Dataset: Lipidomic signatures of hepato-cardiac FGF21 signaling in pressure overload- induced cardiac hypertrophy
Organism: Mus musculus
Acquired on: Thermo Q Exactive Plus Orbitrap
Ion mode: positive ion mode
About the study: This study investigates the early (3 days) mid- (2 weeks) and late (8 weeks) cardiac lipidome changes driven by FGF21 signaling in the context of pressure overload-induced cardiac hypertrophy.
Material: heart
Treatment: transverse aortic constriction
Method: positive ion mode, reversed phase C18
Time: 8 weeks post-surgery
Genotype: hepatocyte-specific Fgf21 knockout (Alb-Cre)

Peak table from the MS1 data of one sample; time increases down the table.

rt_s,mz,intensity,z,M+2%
473,228.1497,3.8e5,-,-
475,682.5414,7.7e5,-,-
475,320.2332,5.5e5,-,-
475,208.1526,4.6e5,-,-
475,197.2014,4.6e5,-,-
475,243.1857,4.6e5,-,-
475,321.2535,4.2e5,-,-
475,262.1549,3.9e5,-,-
477,271.1652,4.9e5,-,-
477,317.2336,4.1e5,-,-
479,242.2056,4.8e5,-,-
479,320.2445,4.7e5,-,-
479,307.2015,4.3e5,-,-
479,262.2000,3.8e5,-,-
479,293.2446,3.8e5,-,-
480,194.1371,5.4e5,-,-
480,1494.1481,5.3e5,-,-
480,238.1437,5.2e5,-,-
480,285.2365,4.6e5,-,-
480,322.2124,4.5e5,-,-
480,180.1133,4.3e5,-,-
480,275.1865,4.2e5,-,-
482,163.0867,4.6e5,-,-
482,253.2386,4.6e5,-,-
482,187.1232,4.0e5,-,-
484,798.6016,6.6e5,-,-
484,209.1843,5.1e5,-,-
484,170.1653,4.9e5,-,-
486,820.5868,7.0e5,-,-
486,818.6395,4.6e5,-,-
490,338.3416,5.0e5,-,-
492,768.5554,5.0e5,-,-
494,354.2790,5.7e5,-,-
496,919.6536,5.4e5,-,-
496,784.5886,5.0e5,-,-
498,341.3049,4.5e5,-,-
500,868.6531,5.8e5,-,-
500,685.6251,5.6e5,-,-
500,1031.7550,4.0e5,-,-
504,280.1656,5.1e5,-,-
504,302.2226,4.9e5,-,-
506,320.2333,5.3e5,-,-
506,277.1546,4.5e5,-,-
506,238.1074,4.4e5,-,-
508,157.1700,4.9e5,-,-
508,154.1422,4.7e5,-,-
508,321.2762,4.3e5,-,-
508,223.1555,4.0e5,-,-
510,162.1121,5.9e5,-,-
510,185.2014,5.6e5,-,-
510,178.1076,4.9e5,-,-
510,261.2154,4.9e5,-,-
510,275.1866,4.7e5,-,-
510,304.2383,4.6e5,-,-
510,705.5200,4.5e5,-,-
511,309.2284,5.7e5,-,-
511,266.1387,5.4e5,-,-
511,183.1212,4.9e5,-,-
511,300.2070,4.6e5,-,-
511,252.1820,4.4e5,-,-
511,317.2336,4.2e5,-,-
511,283.2380,4.1e5,-,-
513,266.2056,6.1e5,-,-
513,228.1786,5.2e5,-,-
515,193.1450,5.1e5,-,-
515,322.2125,4.6e5,-,-
515,290.1863,4.5e5,-,-
515,661.4938,4.5e5,-,-
517,340.3938,4.9e5,-,-
519,208.1527,5.1e5,-,-
519,283.2016,4.1e5,-,-
521,242.2056,5.1e5,-,-
523,638.6092,6.8e5,-,-
523,304.2998,5.3e5,-,-
527,925.6590,7.6e5,-,-
527,187.1232,4.9e5,-,-
527,269.1760,4.9e5,-,-
529,173.1287,5.1e5,-,-
529,293.2448,4.9e5,-,-
529,173.1076,4.7e5,-,-
532,983.8766,8.0e5,-,-
534,218.1542,5.3e5,-,-
534,320.2445,5.2e5,-,-
534,245.1942,5.1e5,-,-
534,209.1844,5.0e5,-,-
534,321.2537,4.8e5,-,-
536,238.1074,5.3e5,-,-
536,307.2128,4.9e5,-,-
540,909.6707,7.6e5,-,-
542,237.1236,5.4e5,-,-
542,307.2016,4.7e5,-,-
544,253.2386,5.6e5,-,-
544,200.1839,5.1e5,-,-
544,197.2015,5.1e5,-,-
544,262.1551,5.0e5,-,-
544,253.2104,4.6e5,-,-
544,208.1527,4.6e5,-,-
544,285.1809,4.5e5,-,-
546,285.2365,5.8e5,-,-
546,268.2383,4.5e5,-,-
546,183.1574,4.3e5,-,-
547,293.1972,5.9e5,-,-
547,194.1372,5.7e5,-,-
547,293.1859,4.7e5,-,-
549,162.1121,6.6e5,-,-
549,183.1212,4.8e5,-,-
551,178.0865,4.4e5,-,-
555,212.1476,4.8e5,-,-
557,173.1077,6.8e5,-,-
557,322.2126,5.5e5,-,-
557,262.1995,5.3e5,-,-
557,320.2809,5.1e5,-,-
559,800.7246,5.6e5,-,-
559,317.2337,4.6e5,-,-
561,243.1857,4.9e5,-,-
561,279.1816,4.9e5,-,-
563,817.7230,5.6e5,-,-
564,782.5703,7.6e5,-,-
566,321.2537,4.7e5,-,-
566,396.3323,4.6e5,-,-
568,921.6711,6.9e5,-,-
568,228.1498,5.1e5,-,-
572,705.5202,4.2e5,-,-
578,317.2336,5.3e5,-,-
578,211.1556,4.2e5,-,-
580,223.1555,4.7e5,-,-
580,243.1858,4.7e5,-,-
581,850.6338,6.8e5,-,-
581,187.1232,5.7e5,-,-
581,293.1859,4.2e5,-,-
583,280.2212,4.4e5,-,-
585,265.2101,5.4e5,-,-
585,307.2129,5.1e5,-,-
585,256.1909,5.0e5,-,-
585,262.1551,4.9e5,-,-
585,208.1528,4.7e5,-,-
587,162.1121,6.8e5,-,-
587,228.1497,4.3e5,-,-
589,213.1236,4.3e5,-,-
593,163.0868,4.8e5,-,-
595,796.6226,5.6e5,-,-
596,202.1189,5.2e5,-,-
596,283.2016,5.0e5,-,-
596,157.0973,4.2e5,-,-
598,252.1820,5.2e5,-,-
598,202.1803,4.1e5,-,-
598,304.2018,4.1e5,-,-
598,263.1947,4.0e5,-,-
600,331.2492,4.4e5,-,-
602,230.1864,4.9e5,-,-
602,193.1612,4.2e5,-,-
604,617.4673,4.5e5,-,-
604,212.1476,4.4e5,-,-
604,259.1654,4.4e5,-,-
606,239.1583,5.3e5,-,-
608,190.1593,6.5e5,-,-
608,307.2016,4.3e5,-,-
608,267.2292,4.2e5,-,-
612,800.5575,6.5e5,-,-
612,285.3345,5.6e5,-,-
612,213.1680,4.8e5,-,-
612,295.2604,4.1e5,-,-
613,396.3322,4.8e5,-,-
613,178.0865,4.6e5,-,-
615,304.2020,4.5e5,-,-
619,319.2493,5.4e5,-,-
619,261.2425,5.2e5,-,-
619,228.1498,4.4e5,-,-
621,211.1556,4.6e5,-,-
621,236.2121,4.6e5,-,-
621,187.1232,4.5e5,-,-
621,170.1371,3.9e5,-,-
623,224.1869,4.9e5,-,-
624,252.1788,5.0e5,-,-
624,212.1476,4.4e5,-,-
626,293.2449,4.8e5,-,-
628,242.2056,6.9e5,-,-
628,317.2336,5.1e5,-,-
630,162.1115,6.8e5,-,-
630,307.2016,4.7e5,-,-
630,236.1397,4.2e5,-,-
634,705.5200,4.6e5,-,-
636,843.6601,8.0e5,-,-
636,750.5418,6.8e5,-,-
636,198.1967,4.1e5,-,-
637,758.5709,7.7e5,-,-
639,231.1606,4.6e5,-,-
639,340.3938,4.6e5,-,-
639,163.0868,4.3e5,-,-
641,178.0865,5.0e5,-,-
641,307.2491,4.7e5,-,-
643,259.1653,4.3e5,-,-
649,880.6218,4.5e5,-,-
656,185.2014,6.0e5,-,-
658,186.1279,4.5e5,-,-
660,268.2383,4.3e5,-,-
660,183.1688,4.2e5,-,-
660,228.1344,4.0e5,-,-
662,239.1583,4.9e5,-,-
662,212.1476,4.8e5,-,-
662,170.1371,4.3e5,-,-
664,331.2493,4.7e5,-,-
664,193.0974,3.7e5,-,-
665,320.2809,4.7e5,-,-
669,291.2067,5.6e5,-,-
669,245.1761,3.8e5,-,-
673,171.1130,5.0e5,-,-
673,543.3836,4.7e5,-,-
673,254.1499,4.5e5,-,-
673,211.1556,4.3e5,-,-
675,284.1969,4.2e5,-,-
675,263.1947,4.0e5,-,-
675,249.2154,3.9e5,-,-
675,321.2538,3.9e5,-,-
677,279.1816,5.2e5,-,-
677,223.1555,4.8e5,-,-
679,307.2128,4.6e5,-,-
679,209.2014,4.2e5,-,-
681,636.5572,6.7e5,-,-
681,774.6577,6.0e5,-,-
682,761.6545,6.9e5,-,-
682,236.1950,4.1e5,-,-
684,193.0974,4.5e5,-,-
686,861.6708,6.0e5,-,-
686,768.5528,5.1e5,-,-
686,238.1995,4.3e5,-,-
686,308.1969,4.0e5,-,-
688,245.1942,5.0e5,-,-
688,224.1869,4.5e5,-,-
690,285.1809,5.5e5,-,-
690,396.3322,4.8e5,-,-
692,280.2383,4.9e5,-,-
692,705.5202,4.1e5,-,-
692,272.1969,4.0e5,-,-
694,155.1545,5.7e5,-,-
694,241.1660,4.6e5,-,-
694,661.4937,4.5e5,-,-
696,159.1130,4.7e5,-,-
696,221.2015,4.5e5,-,-
696,163.1079,3.6e5,-,-
697,178.1076,5.4e5,-,-
697,223.1555,4.2e5,-,-
701,796.5864,5.2e5,-,-
701,193.1612,4.5e5,-,-
701,236.2121,4.5e5,-,-
703,170.1290,4.2e5,-,-
705,252.1788,4.1e5,-,-
707,265.2101,5.2e5,-,-
707,275.1754,5.0e5,-,-
707,283.2380,4.6e5,-,-
707,262.2027,4.3e5,-,-
707,617.4674,3.9e5,-,-
711,772.5866,6.7e5,-,-
711,293.2447,5.0e5,-,-
711,163.0868,4.9e5,-,-
714,152.1265,5.1e5,-,-
716,304.2020,4.9e5,-,-
716,163.1080,4.6e5,-,-
718,340.3938,4.5e5,-,-
720,239.1584,5.1e5,-,-
723,157.0973,4.5e5,-,-
727,705.5200,4.7e5,-,-
729,331.2492,5.5e5,-,-
729,230.1864,4.6e5,-,-
729,202.1804,4.5e5,-,-
729,245.1761,4.3e5,-,-
729,188.1647,3.8e5,-,-
731,255.1815,6.1e5,-,-
731,320.2809,4.8e5,-,-
733,265.2101,4.8e5,-,-
733,880.6218,4.3e5,-,-
735,181.1449,4.6e5,-,-
736,197.1845,4.2e5,-,-
738,198.1967,4.3e5,-,-
738,236.1397,4.0e5,-,-
740,268.2382,4.8e5,-,-
740,209.2014,4.2e5,-,-
740,263.1947,4.1e5,-,-
742,197.2015,6.4e5,-,-
742,231.1606,3.8e5,-,-
744,244.2020,6.8e5,-,-
744,200.1839,5.5e5,-,-
744,259.1653,4.9e5,-,-
744,193.1612,4.2e5,-,-
748,265.1659,4.6e5,-,-
749,275.1754,4.1e5,-,-
753,249.2155,4.2e5,-,-
755,335.2442,4.1e5,-,-
755,319.2606,4.0e5,-,-
759,253.2386,5.8e5,-,-
759,280.2383,4.7e5,-,-
759,180.1578,4.4e5,-,-
759,187.1079,4.3e5,-,-
761,209.1844,5.9e5,-,-
761,705.5198,5.1e5,-,-
761,211.1556,4.4e5,-,-
761,163.1079,3.9e5,-,-
761,202.1803,3.9e5,-,-
761,284.1969,3.8e5,-,-
763,170.1290,4.2e5,-,-
764,252.1820,5.9e5,-,-
764,261.2154,5.8e5,-,-
764,178.1076,5.5e5,-,-
764,279.1816,4.7e5,-,-
764,198.1968,4.5e5,-,-
766,181.1449,4.7e5,-,-
766,263.1948,3.8e5,-,-
768,283.2380,4.3e5,-,-
770,223.1555,5.4e5,-,-
770,254.1499,4.7e5,-,-
772,197.1845,4.3e5,-,-
772,193.1612,3.9e5,-,-
774,202.1188,5.3e5,-,-
775,236.1397,4.9e5,-,-
779,160.0970,4.2e5,-,-
783,252.1788,5.2e5,-,-
785,924.6479,5.4e5,-,-
785,202.1804,5.2e5,-,-
787,396.3323,7.1e5,-,-
787,749.5464,6.3e5,-,-
787,180.1134,5.9e5,-,-
787,634.4533,5.4e5,-,-
787,788.6180,5.3e5,-,-
787,438.3794,5.0e5,-,-
787,259.1654,4.5e5,-,-
787,235.1889,4.3e5,-,-
788,573.4411,8.1e5,-,-
788,482.4057,6.6e5,-,-
788,279.1817,6.3e5,-,-
788,307.2129,5.9e5,-,-
788,188.1648,5.4e5,-,-
788,193.0974,5.3e5,-,-
790,834.6017,6.3e5,-,-
792,388.3940,7.7e5,-,-
796,793.5730,5.6e5,-,-
798,321.2537,5.1e5,-,-
800,193.1613,5.5e5,-,-
800,275.1755,5.0e5,-,-
801,335.2443,6.3e5,-,-
803,159.1130,5.2e5,-,-
805,209.1762,6.6e5,-,-
805,238.1995,6.1e5,-,-
807,224.1838,8.0e5,-,-
809,338.3418,7.8e5,-,-
809,253.2217,5.1e5,-,-
811,642.6306,8.0e5,-,-
811,178.0865,5.7e5,-,-
811,275.1867,5.6e5,-,-
811,268.2383,5.3e5,-,-
813,213.1680,7.4e5,-,-
813,252.1789,5.4e5,-,-
814,228.1345,5.8e5,-,-
816,202.1804,6.0e5,-,-
821,257.1496,5.5e5,-,-
823,197.2015,6.4e5,-,-
823,173.1077,5.4e5,-,-
825,666.6408,7.8e5,-,-
825,321.2537,6.7e5,-,-
825,255.1815,5.9e5,-,-
829,293.2446,5.4e5,-,-
831,160.0970,6.4e5,-,-
831,244.2020,6.1e5,-,-
831,263.1947,5.5e5,-,-
834,152.1265,6.2e5,-,-
834,313.2121,5.1e5,-,-
836,722.5282,7.5e5,-,-
838,793.5726,5.9e5,-,-
840,163.1079,5.6e5,-,-
842,284.2524,6.1e5,-,-
843,308.1969,5.9e5,-,-
843,242.1500,5.8e5,-,-
845,212.1476,7.4e5,-,-
845,224.1869,6.5e5,-,-
845,259.1653,6.4e5,-,-
847,187.1232,6.2e5,-,-
847,236.1949,6.0e5,-,-
847,168.1215,5.3e5,-,-
847,571.4148,5.3e5,-,-
849,160.0970,6.4e5,-,-
852,173.1077,6.3e5,-,-
852,262.1550,6.2e5,-,-
852,268.2382,6.2e5,-,-
852,185.2014,6.1e5,-,-
854,319.2606,6.9e5,-,-
854,178.0865,6.3e5,-,-
860,197.2015,6.4e5,-,-
865,238.1439,7.6e5,-,-
865,152.1436,7.0e5,-,-
865,193.1611,6.0e5,-,-
865,256.1908,5.4e5,-,-
867,236.1396,6.9e5,-,-
867,155.1545,6.9e5,-,-
867,202.1803,6.3e5,-,-
867,188.1647,5.9e5,-,-
867,279.1815,5.4e5,-,-
868,254.1499,7.2e5,-,-
868,242.2056,7.2e5,-,-
868,239.1583,6.9e5,-,-
870,154.1422,8.1e5,-,-
870,307.2492,7.1e5,-,-
